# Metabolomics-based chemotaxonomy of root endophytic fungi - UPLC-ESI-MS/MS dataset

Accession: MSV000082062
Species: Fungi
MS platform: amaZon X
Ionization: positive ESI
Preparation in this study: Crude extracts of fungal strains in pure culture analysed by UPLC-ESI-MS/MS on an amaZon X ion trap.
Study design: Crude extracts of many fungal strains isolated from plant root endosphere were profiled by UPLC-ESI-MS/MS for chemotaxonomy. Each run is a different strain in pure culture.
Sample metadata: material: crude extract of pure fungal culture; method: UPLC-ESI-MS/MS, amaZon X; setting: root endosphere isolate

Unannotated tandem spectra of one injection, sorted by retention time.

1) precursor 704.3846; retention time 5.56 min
531.057,100
529.062,77
532.040,29
530.051,27
513.121,13
532.976,4
514.093,4
511.020,3
493.090,3

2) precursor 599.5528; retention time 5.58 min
583.041,100
539.075,60
589.014,18
581.030,16
589.504,8
580.050,8
565.063,8
582.052,6
580.583,5
557.042,3

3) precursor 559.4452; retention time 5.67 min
515.084,100
497.064,79
541.051,65
469.099,34
516.059,32
542.028,21
498.057,18
543.017,17
470.066,12
517.060,5
471.122,3
499.123,3
451.097,3

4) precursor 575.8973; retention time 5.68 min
559.009,100
531.074,36
513.098,24
557.109,18
515.074,16
532.098,10
514.073,9
485.098,5
558.128,5
533.075,3

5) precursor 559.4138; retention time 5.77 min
515.087,100
541.022,62
497.102,60
543.016,36
516.056,30
469.084,26
542.024,21
498.085,20
470.072,8
517.059,6
471.041,5

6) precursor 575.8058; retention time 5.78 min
558.988,100
557.058,94
531.098,31
558.066,29
513.058,26
515.069,12
514.051,12
532.088,9
485.088,5
541.067,4
487.146,4
556.073,4
448.086,3
533.187,3

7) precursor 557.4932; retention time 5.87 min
513.065,100
495.045,44
538.990,33
514.037,26
529.038,19
496.037,16
540.007,13
467.055,10
511.032,7
469.070,6
468.124,6
530.072,6
509.065,5
481.103,5
439.119,4
451.113,4
515.058,4
521.034,4
496.968,4
522.058,3

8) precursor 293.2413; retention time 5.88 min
275.024,100
257.017,87
258.029,13
239.059,13
276.032,13
247.093,5

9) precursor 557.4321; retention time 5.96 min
515.092,100
513.082,97
489.099,96
487.116,72
539.011,71
495.046,39
531.025,35
497.108,31
514.075,29
479.079,26
469.130,22
321.049,22
339.032,22
555.196,20
541.009,18
540.018,16
477.099,15
456.102,13
496.042,12
459.159,12
467.116,11
529.024,11
471.089,10
451.071,9
511.032,8
472.091,7
527.056,6
521.082,6
457.127,5
453.143,5
439.136,5
482.016,5
493.081,5
468.088,5
312.993,4
530.109,3

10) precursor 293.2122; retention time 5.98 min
275.044,100
257.047,92
276.005,15
247.046,14
258.043,13
229.046,10
231.055,6
238.992,4
203.040,4

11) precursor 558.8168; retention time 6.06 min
531.023,100
515.057,99
489.075,69
487.105,62
513.044,30
516.083,30
532.020,25
497.079,24
488.093,24
541.024,23
490.127,21
339.002,13
469.124,12
479.101,10
313.053,10
514.000,10
471.091,10
498.111,9
321.040,8
538.978,8
321.997,6
456.104,5
495.013,5
352.969,5
472.078,5
539.888,4
542.035,4
470.097,4
340.078,4
482.096,4
457.103,4
496.034,3
480.129,3
528.951,3

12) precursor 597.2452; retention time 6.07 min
579.008,100
577.015,42
560.024,41
580.974,38
559.016,36
578.016,33
535.056,32
451.034,30
578.287,30
579.986,24
452.021,22
560.962,21
577.595,16
536.961,15
509.024,10
475.089,10
562.030,10
536.036,9
289.017,9
271.007,9
553.023,8
517.057,8
451.519,7
452.539,7
453.043,6
517.998,5
491.074,4
562.999,4
310.954,4
555.127,4
244.994,4
450.058,4
543.097,3
532.068,3
533.102,3

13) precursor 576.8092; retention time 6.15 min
559.036,100
557.062,48
531.066,34
560.002,30
558.074,18
515.095,14
513.096,8
532.048,7
487.114,6
489.104,4
516.074,3

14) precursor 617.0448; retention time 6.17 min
599.015,100
599.994,35
311.011,17
600.972,6
537.036,5
598.056,5
329.062,4

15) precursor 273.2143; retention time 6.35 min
255.032,100
256.057,12
245.031,12
227.010,3

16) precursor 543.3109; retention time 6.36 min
525.022,100
526.038,28
497.033,20
469.055,19
481.069,12
507.016,11
498.036,10
499.031,9
470.039,8
515.073,6
526.997,6
508.008,4
482.044,4

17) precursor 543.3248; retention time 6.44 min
524.992,100
525.992,27
469.008,24
497.022,24
481.039,10
498.032,10
506.997,9
499.082,9
470.061,8
526.984,6
508.003,5
514.990,5
501.014,4
324.955,3

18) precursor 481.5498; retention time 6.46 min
453.058,100
454.013,31
437.054,25
464.070,9
438.137,8
465.067,5
467.017,4
439.050,4
455.071,3

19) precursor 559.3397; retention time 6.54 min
541.027,100
313.023,56
246.977,49
542.036,32
203.039,26
219.043,25
191.039,21
365.051,16
175.026,16
497.099,15
515.092,11
314.004,9
478.953,7
248.068,7
543.057,7
516.083,6
286.014,6
498.095,5
366.070,5
347.011,4
512.942,4
220.035,4
524.041,4
523.024,3

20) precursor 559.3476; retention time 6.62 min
541.049,100
313.025,53
247.032,46
542.068,34
219.040,21
203.043,20
515.056,13
191.044,13
365.064,12
497.013,12
175.087,11
542.983,7
314.005,6
347.058,5
479.116,5
247.983,5
522.986,5
229.007,5
524.043,4
204.013,4
341.014,4
516.077,4
498.131,4
175.999,3
310.937,3

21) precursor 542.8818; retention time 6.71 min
525.019,100
497.059,32
526.006,31
469.053,20
498.052,19
513.071,16
523.040,12
506.977,12
515.036,9
499.159,8
481.067,7
514.105,7
469.993,7
482.042,6
524.069,6
508.022,6
526.957,5
452.980,3
273.067,3

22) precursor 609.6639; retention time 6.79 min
559.035,100
560.038,36
573.039,29
591.051,22
574.031,14
592.021,6
531.117,5
561.010,4

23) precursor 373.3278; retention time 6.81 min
246.994,100
235.017,67
247.964,14
235.990,11
127.006,10
151.007,8
355.037,4
205.010,3

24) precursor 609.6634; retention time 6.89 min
559.028,100
573.025,40
560.029,30
591.033,23
574.032,12
592.029,7
531.079,6
591.701,3

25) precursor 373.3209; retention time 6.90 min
247.009,100
234.994,76
248.000,14
127.017,12
150.995,12
235.997,11
354.983,8
213.109,7
354.092,7
357.189,6
204.963,6
137.026,3

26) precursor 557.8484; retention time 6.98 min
531.009,100
541.031,34
495.073,23
515.075,21
513.048,20
497.078,11
539.057,9
487.095,8
471.122,7
246.994,6
313.021,6
489.097,6
496.088,5
532.018,5
321.082,4
529.056,3
514.070,3
520.992,3

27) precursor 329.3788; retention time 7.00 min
311.139,100
293.169,48
273.150,21
187.126,19
145.122,14
189.148,13
147.127,12
312.176,12
255.071,11
294.197,11
251.100,10
283.178,9
237.131,9
201.143,9
119.115,8
269.129,8
247.086,7
133.095,6
275.145,6
213.117,6
229.102,5
159.129,5
185.108,5
287.166,5
199.122,5
221.075,5
141.013,5
105.126,5
203.118,4
211.084,4
265.156,4
253.086,4
274.092,3
161.136,3
248.059,3
109.130,3

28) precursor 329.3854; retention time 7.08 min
311.153,100
293.158,44
312.154,24
187.123,16
273.100,15
189.130,12
247.131,11
255.134,11
294.151,11
147.073,11
201.100,10
251.161,10
145.053,10
275.096,7
265.163,6
237.063,6
253.168,6
283.154,6
269.086,6
221.050,6
185.105,6
119.151,6
141.105,5
287.123,5
203.089,5
219.129,4
109.096,4
159.076,4
199.011,4
123.082,4
133.161,4
229.076,4
233.069,4
274.155,4
209.147,4
239.216,4

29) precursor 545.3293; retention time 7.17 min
527.015,100
528.023,35
481.061,31
509.023,22
499.017,18
529.077,13
482.095,11
273.012,8
500.041,7
453.067,6
510.049,6
471.091,6
439.043,5
490.992,4
483.055,4
455.194,3

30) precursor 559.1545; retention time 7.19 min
541.041,100
542.005,26
515.081,21
543.056,15
497.031,13
322.987,12
517.038,11
469.084,11
516.097,9
513.087,8
498.090,8
531.011,7
471.121,7
307.988,7
514.041,6
487.056,6
523.006,5
495.013,5
339.038,5
540.066,4
247.030,3
470.146,3

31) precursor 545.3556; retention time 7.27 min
527.036,100
528.063,34
481.044,30
529.041,20
509.020,17
499.077,16
482.063,10
483.055,10
273.001,9
485.096,8
500.060,7
510.050,7
503.127,6
439.036,5
471.077,5
491.028,5
455.104,4
511.107,4
457.175,4
427.133,4
526.036,4
472.040,3

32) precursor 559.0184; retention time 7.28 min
307.018,100
541.063,93
543.017,88
542.041,45
517.047,44
515.097,42
307.992,32
531.054,23
513.021,20
497.051,19
514.026,16
399.138,16
309.031,14
313.019,14
471.112,12
495.061,12
498.071,10
487.048,9
489.051,8
516.114,7
496.032,7
339.000,7
310.969,7
469.089,7
246.938,7
522.987,6
322.984,6
499.076,6
524.933,5
479.061,5
539.047,5
501.022,4
472.036,4
365.056,4
430.868,4
350.982,4

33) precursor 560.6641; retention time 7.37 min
517.060,100
543.018,100
541.046,32
543.986,30
518.031,26
515.115,13
525.054,13
542.048,9
516.054,4
340.997,4
526.028,4
313.040,3
497.049,3

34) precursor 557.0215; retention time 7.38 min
541.010,100
555.241,64
306.996,52
513.015,24
495.046,20
515.053,18
497.107,13
523.039,13
539.020,10
308.011,10
469.119,5
531.061,5
511.119,5
313.039,5
485.173,4
322.993,4
471.122,4
521.011,4
538.040,4
459.132,3

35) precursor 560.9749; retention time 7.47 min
543.062,100
517.039,67
489.082,51
544.026,31
515.038,22
518.059,19
541.060,16
490.083,12
531.060,12
525.019,11
505.148,10
542.063,8
497.056,8
499.042,8
516.045,7
340.949,5
526.016,5
513.076,4
471.052,4
487.073,4
545.023,4
247.018,3
313.008,3
532.101,3
500.106,3

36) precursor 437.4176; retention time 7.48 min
419.121,100
395.081,63
420.091,35
377.054,33
421.097,12
396.083,11
327.013,10
378.055,8
353.100,8
273.020,8
418.046,6
165.024,5
379.090,5
273.942,5
299.098,5
375.105,4
400.968,4
271.034,4
428.991,4
422.025,4

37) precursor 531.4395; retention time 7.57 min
513.060,100
514.080,31
495.043,14
515.050,9
489.057,8
487.150,6
467.098,5

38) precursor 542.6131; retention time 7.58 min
497.039,100
498.023,36
524.994,27
469.051,18
499.043,9
526.041,8
470.075,5
451.036,4
506.986,4
481.095,4

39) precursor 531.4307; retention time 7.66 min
513.056,100
514.035,42
495.044,18
487.102,14
515.036,7
489.075,7
471.123,6
488.115,6
496.084,5
467.119,4
485.059,3

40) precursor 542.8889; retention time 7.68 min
245.010,100
298.997,85
524.989,30
515.061,29
202.973,29
296.980,22
496.994,14
175.007,12
300.034,11
246.033,11
526.029,11
516.084,10
527.026,8
297.957,6
498.044,6
469.024,5
204.023,4
337.997,3
336.959,3
506.954,3
483.050,3
324.951,3
